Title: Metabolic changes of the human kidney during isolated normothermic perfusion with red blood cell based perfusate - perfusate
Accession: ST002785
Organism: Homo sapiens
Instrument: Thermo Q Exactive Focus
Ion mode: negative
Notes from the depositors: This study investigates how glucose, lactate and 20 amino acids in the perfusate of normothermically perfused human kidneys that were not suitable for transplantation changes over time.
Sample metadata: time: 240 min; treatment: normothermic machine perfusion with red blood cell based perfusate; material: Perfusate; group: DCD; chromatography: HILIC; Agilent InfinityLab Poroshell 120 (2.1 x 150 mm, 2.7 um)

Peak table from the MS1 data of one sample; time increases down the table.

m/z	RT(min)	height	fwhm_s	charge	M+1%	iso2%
324.884	12.67	2.3e5	30	-	-	-
165.040	12.67	8.4e4	6	-	-	-
76.979	12.67	7.8e4	1	-	-	-
234.976	12.67	6.9e4	7	-	-	-
131.071	12.67	3.8e4	2	-	-	-
630.912	12.68	7.2e4	2	-	-	-
239.040	12.68	5.1e4	5	-	-	-
74.033	12.68	3.8e4	4	-	-	-
406.888	12.69	2.6e5	23	-	-	-
364.877	12.69	1.1e5	15	-	-	-
287.977	12.69	7.8e4	19	-	-	-
392.937	12.69	7.5e4	8	-	-	-
452.064	12.69	6.5e4	3	-	-	-
190.955	12.69	3.8e4	3	-	-	-
534.067	12.69	5.8e4	7	-	-	-
224.165	12.69	4.4e4	3	-	-	-
354.065	12.69	3.2e4	3	-	-	-
142.245	12.70	4.8e4	2	-	-	-
98.967	12.70	4.3e4	4	-	-	-
244.962	12.70	6.5e4	3	-	-	-
412.991	12.70	5.0e4	1	-	-	-
474.941	12.70	4.6e4	4	-	-	-
305.875	12.71	8.9e4	9	-	-	-
143.071	12.71	7.1e4	4	-	-	-
226.028	12.71	5.3e4	3	-	-	-
104.035	12.71	4.1e4	9	-	-	-
405.899	12.71	3.7e4	4	-	-	-
430.098	12.71	1.1e5	4	-	-	-
418.893	12.71	6.7e4	2	-	-	-
444.927	12.71	5.4e4	6	-	-	-
413.003	12.71	5.2e4	3	-	-	-
451.983	12.71	4.7e4	3	-	-	-
272.922	12.72	5.8e4	12	-	-	-
171.102	12.72	1.5e5	631	-	-	-
197.013	12.72	9.6e4	13	-	-	-
356.918	12.72	9.4e4	9	-	-	-
201.412	12.72	5.1e4	2	-	-	-
222.933	12.72	4.7e4	9	-	-	-
99.033	12.72	3.7e4	13	-	-	-
182.988	12.73	1.5e5	38	-	-	-
138.020	12.73	8.6e4	16	-	-	-
354.891	12.73	6.7e4	8	-	-	-
181.072	12.73	4.1e4	3	-	-	-
429.106	12.73	2.4e5	28	-	-	-
390.063	12.73	7.9e4	10	-	-	-
250.145	12.73	5.4e4	13	-	-	-
681.968	12.73	5.4e4	13	-	-	-
237.036	12.73	5.1e4	3	-	-	-
396.971	12.73	4.9e4	3	-	-	-
141.974	12.73	4.8e4	4	-	-	-
206.950	12.73	4.4e4	4	-	-	-
430.849	12.74	8.7e4	6	-	-	-
452.064	12.75	6.2e4	6	-	-	-
165.951	12.75	6.1e4	5	-	-	-
232.915	12.75	5.7e4	11	-	-	-
220.944	12.75	5.7e4	17	-	-	-
274.916	12.75	1.9e5	33	-	-	-
310.935	12.75	1.6e5	17	-	-	-
141.052	12.75	1.3e5	9	-	-	-
132.868	12.75	1.1e5	17	-	-	-
137.996	12.75	4.9e4	3	-	-	-
125.993	12.75	4.0e4	2	-	-	-
80.012	12.76	2.0e5	25	-	-	-
414.087	12.76	4.0e4	8	-	-	-
82.003	12.76	1.3e5	4	-	-	-
344.319	12.76	4.7e4	8	-	-	-
152.035	12.76	4.3e4	2	-	-	-
317.976	12.76	4.0e4	3	-	-	-
131.071	12.76	2.9e4	3	-	-	-
280.921	12.77	2.6e5	22	-	-	-
314.908	12.77	2.1e5	21	-	-	-
175.006	12.77	4.4e4	11	-	-	-
254.897	12.77	4.4e4	14	-	-	-
194.410	12.77	3.9e4	6	-	-	-
142.245	12.77	3.4e4	4	-	-	-
480.904	12.77	3.0e4	1	-	-	-
293.926	12.77	5.9e4	3	-	-	-
245.015	12.77	5.7e4	9	-	-	-
408.867	12.77	5.7e4	9	-	-	-
76.979	12.77	5.5e4	3	-	-	-
466.909	12.77	4.3e4	2	-	-	-
293.176	12.77	3.9e4	11	-	-	-
338.950	12.77	3.1e4	3	-	-	-
315.254	12.77	3.0e4	3	-	-	-
196.865	12.78	8.5e4	16	-	-	-
294.904	12.78	5.4e4	14	-	-	-
140.982	12.78	1.1e5	6	-	-	-
298.905	12.78	6.2e4	15	-	-	-
134.865	12.78	6.0e4	16	-	-	-
364.903	12.78	5.5e4	8	-	-	-
281.248	12.78	4.5e4	13	-	-	-
474.046	12.78	3.8e4	12	-	-	-
228.932	12.79	1.9e5	16	-	-	-
287.077	12.79	9.6e4	3	-	-	-
135.045	12.79	4.3e4	4	-	-	-
337.236	12.79	3.1e4	4	-	-	-
511.108	12.80	4.0e4	6	-	-	-
217.003	12.81	7.9e4	51	-	-	-
98.967	12.81	5.8e4	37	-	-	-
190.955	12.81	5.7e4	7	-	-	-
272.958	12.81	3.4e4	3	-	-	-
356.903	12.81	3.0e4	2	-	-	-
113.024	12.81	3.5e4	10	-	-	-
198.965	12.82	1.8e5	15	-	-	-
369.084	12.82	1.6e5	25	-	-	-
137.035	12.82	5.1e4	1	-	-	-
78.958	12.82	2.6e5	2	-	-	-
188.939	12.82	2.2e5	21	-	-	-
137.996	12.82	4.8e4	7	-	-	-
178.963	12.82	4.2e4	13	-	-	-
116.035	12.82	4.1e4	15	-	-	-
534.835	12.82	3.0e4	4	-	-	-
239.040	12.83	5.1e4	5	-	-	-
221.104	12.83	4.6e4	21	-	-	-
343.821	12.83	3.5e4	4	-	-	-
527.989	12.83	3.2e4	3	-	-	-
336.890	12.83	7.4e4	13	-	-	-
157.994	12.83	6.3e4	3	-	-	-
175.018	12.84	2.6e5	4	-	-	-
140.980	12.84	8.4e4	7	-	-	-
270.003	12.84	3.4e4	4	-	-	-
79.957	12.84	2.9e4	5	-	-	-
254.371	12.84	5.1e4	9	-	-	-
533.089	12.84	5.1e4	4	-	-	-
119.070	12.84	4.5e4	7	-	-	-
206.950	12.84	4.3e4	5	-	-	-
293.926	12.84	4.2e4	2	-	-	-
82.003	12.85	7.9e4	4	-	-	-
141.055	12.85	5.2e4	5	-	-	-
659.987	12.85	4.9e4	26	-	-	-
188.059	12.85	4.9e4	13	-	-	-
140.009	12.85	3.8e4	4	-	-	-
130.060	12.85	3.1e4	3	-	-	-
370.061	12.86	1.7e5	32	-	-	-
254.961	12.86	5.4e4	5	-	-	-
114.056	12.86	2.9e4	7	-	-	-
96.986	12.86	2.9e4	1	-	-	-
161.108	12.87	3.5e4	3	-	-	-
311.168	12.87	3.1e4	22	-	-	-
485.026	12.87	6.3e4	20	-	-	-
158.970	12.87	4.7e4	14	-	-	-
392.042	12.88	7.9e4	22	-	-	-
166.957	12.88	3.2e4	13	-	-	-
253.217	12.88	3.7e4	6	-	-	-
131.035	12.88	3.4e4	8	-	-	-
304.079	12.88	3.4e4	7	-	-	-
134.973	12.89	1.5e5	27	-	-	-
179.056	12.89	3.6e4	2	-	-	-
139.081	12.89	3.4e4	8	-	-	-
119.061	12.89	2.9e4	4	-	-	-
143.023	12.90	7.7e4	6	-	-	-
79.957	12.90	2.9e4	4	-	-	-
555.155	12.90	3.6e4	3	-	-	-
210.088	12.90	3.2e4	2	-	-	-
178.980	12.90	3.1e4	3	-	-	-
206.950	12.90	3.1e4	3	-	-	-
145.051	12.92	3.9e4	11	-	-	-
149.109	12.92	3.4e4	2	-	-	-
113.024	12.92	3.2e4	2	-	-	-
132.030	12.92	5.6e4	7	-	-	-
162.894	12.92	3.0e4	3	-	-	-
129.019	12.93	2.2e5	6	-	-	-
82.003	12.93	6.2e4	5	-	-	-
164.011	12.93	3.8e4	10	-	-	-
214.911	12.93	3.3e4	6	-	-	-
256.905	12.93	3.3e4	17	-	-	-
143.035	12.93	3.3e4	14	-	-	-
270.003	12.93	4.5e4	21	-	-	-
174.893	12.94	2.1e5	4	-	-	-
165.040	12.94	8.1e4	25	-	-	-
140.982	12.94	4.9e4	8	-	-	-
169.086	12.94	3.4e4	7	-	-	-
235.953	12.95	6.5e4	4	-	-	-
343.820	12.95	4.0e4	4	-	-	-
163.024	12.95	1.2e5	10	-	-	-
229.119	12.95	9.9e4	12	-	-	-
141.053	12.95	4.1e4	11	-	-	-
243.135	12.95	3.7e4	5	-	-	-
172.088	12.95	3.5e4	7	-	-	-
146.025	12.95	3.1e4	2	-	-	-
157.050	12.96	1.4e5	19	-	-	-
157.994	12.96	5.5e4	12	-	-	-
125.900	12.96	4.4e4	6	-	-	-
357.103	12.96	2.6e5	11	1	15	-
247.990	12.96	2.2e5	4	-	-	-
117.004	12.96	1.2e5	85	-	-	-
186.077	12.96	8.9e4	14	-	-	-
189.077	12.96	8.0e4	9	-	-	-
191.056	12.96	7.9e4	10	-	-	-
141.064	12.96	7.4e4	2	-	-	-
254.897	12.96	3.3e4	4	-	-	-
159.030	12.96	3.3e4	4	-	-	-
239.016	12.97	2.6e5	5	-	-	-
161.045	12.97	2.4e5	18	-	-	-
158.046	12.97	7.5e4	19	-	-	-
165.951	12.97	6.1e4	31	-	-	-
122.033	12.97	4.3e4	14	-	-	-
159.078	12.97	3.7e4	3	-	-	-
187.072	12.97	3.6e4	4	-	-	-
308.900	12.97	3.4e4	6	-	-	-
140.972	12.98	2.6e5	10	-	-	-
162.041	12.98	8.8e4	7	-	-	-
253.217	12.98	3.4e4	3	-	-	-
151.061	12.98	3.4e4	2	-	-	-
171.027	12.98	3.2e4	2	-	-	-
207.139	12.98	3.1e4	4	-	-	-
236.971	12.98	2.9e4	3	-	-	-
133.014	12.98	1.9e5	14	-	-	-
343.994	12.98	4.8e4	8	-	-	-
174.041	12.98	3.7e4	6	-	-	-
138.936	12.98	3.6e4	8	-	-	-
115.007	12.99	2.7e5	6	-	-	-
103.004	12.99	8.6e4	88	-	-	-
190.035	12.99	7.0e4	10	-	-	-
205.071	12.99	4.6e4	11	-	-	-
192.911	12.99	4.0e4	16	-	-	-
161.108	12.99	3.4e4	32	-	-	-
177.040	12.99	1.6e5	16	-	-	-
290.088	13.00	2.9e4	7	-	-	-
315.041	13.00	2.6e5	11	-	-	-
570.848	13.00	2.0e5	30	-	-	-
205.035	13.00	1.6e5	12	-	-	-
292.087	13.00	1.4e5	9	-	-	-
308.060	13.00	1.4e5	35	-	-	-
174.907	13.00	6.3e4	18	-	-	-
270.062	13.00	6.1e4	8	-	-	-
125.900	13.00	4.8e4	8	-	-	-
144.030	13.00	3.1e4	6	-	-	-
149.009	13.01	6.5e4	11	-	-	-
194.410	13.01	6.3e4	34	-	-	-
85.029	13.01	5.8e4	30	-	-	-
175.005	13.01	5.2e4	13	-	-	-
605.955	13.01	3.7e4	2	-	-	-
290.107	13.01	3.5e4	8	-	-	-
129.019	13.02	2.7e5	34	-	-	-
292.892	13.02	7.0e4	349	-	-	-
159.077	13.02	3.4e4	11	-	-	-
486.021	13.02	3.0e4	8	-	-	-
293.926	13.02	2.9e4	13	-	-	-
172.901	13.02	7.5e4	83	-	-	-
316.045	13.02	3.5e4	6	-	-	-
130.060	13.02	3.2e4	5	-	-	-
119.001	13.03	4.5e4	19	-	-	-
76.979	13.03	4.0e4	9	-	-	-
201.123	13.03	3.4e4	12	-	-	-
176.935	13.03	2.9e4	1	-	-	-
149.109	13.03	3.3e4	8	-	-	-
293.088	13.04	2.9e4	7	-	-	-
178.963	13.04	3.9e4	5	-	-	-
290.077	13.04	3.5e4	5	-	-	-
214.911	13.04	2.9e4	4	-	-	-
140.987	13.05	6.2e4	13	-	-	-
175.016	13.05	1.5e5	2	-	-	-
119.000	13.05	5.0e4	3	-	-	-
111.947	13.05	3.9e4	11	-	-	-
123.022	13.06	1.0e5	16	-	-	-
388.876	13.06	7.5e4	22	-	-	-
174.012	13.06	6.6e4	349	-	-	-
125.900	13.06	4.6e4	5	-	-	-
156.893	13.06	4.5e4	34	-	-	-
202.035	13.06	4.4e4	15	-	-	-
172.088	13.06	3.3e4	8	-	-	-
182.997	13.06	2.9e4	2	-	-	-
111.009	13.07	8.2e4	27	-	-	-
193.024	13.07	7.0e4	22	-	-	-
79.957	13.07	3.0e4	5	-	-	-
207.014	13.07	4.1e4	28	-	-	-
80.975	13.08	2.7e5	68	-	-	-
141.060	13.08	1.5e5	3	-	-	-
197.012	13.08	3.6e4	11	-	-	-
76.970	13.09	5.0e4	7	-	-	-
329.030	13.09	4.4e4	9	-	-	-
164.011	13.09	3.2e4	3	-	-	-
140.973	13.09	1.3e5	6	-	-	-
768.790	13.09	3.4e4	15	-	-	-
486.021	13.09	3.0e4	3	-	-	-
123.022	13.11	9.0e4	3	-	-	-
174.900	13.11	7.7e4	5	-	-	-
156.894	13.11	3.8e4	12	-	-	-
105.019	13.11	1.2e5	24	-	-	-
87.045	13.11	5.0e4	48	-	-	-
253.217	13.11	3.4e4	7	-	-	-
140.971	13.12	1.2e5	3	-	-	-
209.030	13.12	4.2e4	5	-	-	-
175.024	13.12	3.5e4	6	-	-	-
125.900	13.12	5.4e4	2	-	-	-
178.963	13.12	2.9e4	3	-	-	-
284.897	13.12	2.9e4	4	-	-	-
115.007	13.13	2.6e5	2	-	-	-
149.108	13.13	3.3e4	4	-	-	-
446.028	13.13	3.0e4	13	-	-	-
175.020	13.14	2.6e5	6	-	-	-
148.096	13.14	3.0e4	11	-	-	-
181.071	13.14	3.4e4	3	-	-	-
287.397	13.15	6.2e4	4	-	-	-
164.011	13.15	3.8e4	2	-	-	-
111.020	13.16	4.4e4	138	-	-	-
98.972	13.16	3.2e4	7	-	-	-
548.866	13.16	2.2e5	50	-	-	-
406.840	13.16	3.4e4	6	-	-	-
96.977	13.17	4.8e4	3	-	-	-
175.011	13.17	4.0e4	3	-	-	-
175.016	13.17	1.6e5	5	-	-	-
119.001	13.17	4.6e4	12	-	-	-
128.951	13.17	3.7e4	29	-	-	-
175.006	13.18	4.9e4	7	-	-	-
130.087	13.18	6.7e4	594	-	-	-
76.970	13.18	5.1e4	6	-	-	-
201.413	13.19	5.6e4	2	-	-	-
193.911	13.20	5.4e4	28	-	-	-
172.088	13.20	2.9e4	8	-	-	-
119.069	13.20	4.9e4	10	-	-	-
187.098	13.20	3.3e4	16	-	-	-
162.894	13.20	3.1e4	41	-	-	-
80.012	13.21	7.1e4	23	-	-	-
746.809	13.21	4.0e4	11	-	-	-
276.886	13.23	3.5e4	33	-	-	-
175.006	13.26	5.3e4	5	-	-	-
174.906	13.27	4.6e4	5	-	-	-
76.970	13.28	5.4e4	9	-	-	-
125.900	13.28	4.4e4	5	-	-	-
467.047	13.29	5.9e4	24	-	-	-
207.139	13.29	2.9e4	2	-	-	-
88.988	13.30	2.6e5	30	-	-	-
175.017	13.30	2.4e5	3	-	-	-
252.944	13.33	3.1e4	96	-	-	-
352.924	13.33	1.8e5	154	-	-	-
463.044	13.33	1.4e5	187	-	-	-
175.006	13.33	6.2e4	2	-	-	-
172.088	13.33	2.9e4	3	-	-	-
191.055	13.34	3.2e4	34	-	-	-
351.924	13.35	2.0e5	121	-	-	-
140.973	13.35	5.6e4	2	-	-	-
140.987	13.35	5.4e4	8	-	-	-
96.986	13.35	3.0e4	15	-	-	-
157.994	13.37	3.1e4	16	-	-	-
172.088	13.37	3.0e4	15	-	-	-
105.019	13.37	1.1e5	15	-	-	-
149.108	13.37	3.0e4	6	-	-	-
78.958	13.38	2.7e5	4	-	-	-
141.062	13.38	6.2e4	3	-	-	-
125.900	13.39	4.5e4	6	-	-	-
119.070	13.40	5.0e4	10	-	-	-
256.939	13.40	3.3e4	5	-	-	-
407.839	13.40	3.0e4	11	-	-	-
78.959	13.41	1.8e5	3	-	-	-
201.413	13.41	3.5e4	12	-	-	-
76.970	13.41	5.7e4	2	-	-	-
724.828	13.41	2.9e4	14	-	-	-
307.876	13.41	2.9e4	6	-	-	-
123.022	13.42	1.0e5	58	-	-	-
96.977	13.42	6.4e4	14	-	-	-
141.062	13.44	5.8e4	2	-	-	-
125.900	13.44	4.3e4	4	-	-	-
177.964	13.44	3.0e4	3	-	-	-
123.989	13.44	4.9e4	67	-	-	-
156.895	13.45	3.8e4	5	-	-	-
85.029	13.45	5.5e4	5	-	-	-
196.915	13.45	4.8e4	5	-	-	-
78.958	13.46	1.7e5	1	-	-	-
76.970	13.47	6.2e4	3	-	-	-
90.028	13.48	4.9e4	46	-	-	-
174.895	13.49	2.6e5	10	-	-	-
444.032	13.49	2.5e5	283	-	-	-
175.020	13.51	2.2e5	4	-	-	-
256.939	13.52	3.2e4	11	-	-	-
78.958	13.54	2.7e5	7	-	-	-
88.988	13.55	2.2e5	79	-	-	-
87.045	13.55	4.6e4	85	-	-	-
196.914	13.56	5.7e4	57	-	-	-
175.018	13.56	2.7e5	7	-	-	-
445.034	13.56	3.7e4	28	-	-	-
85.029	13.58	6.3e4	22	-	-	-
76.970	13.58	5.6e4	17	-	-	-
140.972	13.58	4.6e4	13	-	-	-
76.979	13.59	3.7e4	5	-	-	-
111.009	13.60	5.6e4	12	-	-	-
78.958	13.61	2.6e5	6	-	-	-
96.977	13.61	6.1e4	11	-	-	-
175.007	13.61	4.4e4	9	-	-	-
125.900	13.63	4.9e4	11	-	-	-
174.900	13.63	6.6e4	13	-	-	-
185.154	13.64	3.4e4	122	-	-	-
78.958	13.65	2.4e5	7	-	-	-
583.975	13.66	5.1e4	19	-	-	-
151.061	13.67	3.2e4	17	-	-	-
136.991	13.69	4.9e4	39	-	-	-
174.907	13.69	4.8e4	9	-	-	-
78.958	13.70	2.4e5	8	-	-	-
272.924	13.70	1.1e5	175	-	-	-
96.977	13.70	6.1e4	6	-	-	-
276.886	13.70	3.9e4	18	-	-	-
176.935	13.71	2.9e4	23	-	-	-
201.123	13.73	3.0e4	10	-	-	-
174.893	13.74	2.0e5	5	-	-	-
140.986	13.74	6.8e4	48	-	-	-
156.894	13.74	3.4e4	39	-	-	-
199.957	13.75	3.0e4	163	-	-	-
94.990	13.76	8.3e4	270	-	-	-
151.061	13.76	3.0e4	2	-	-	-
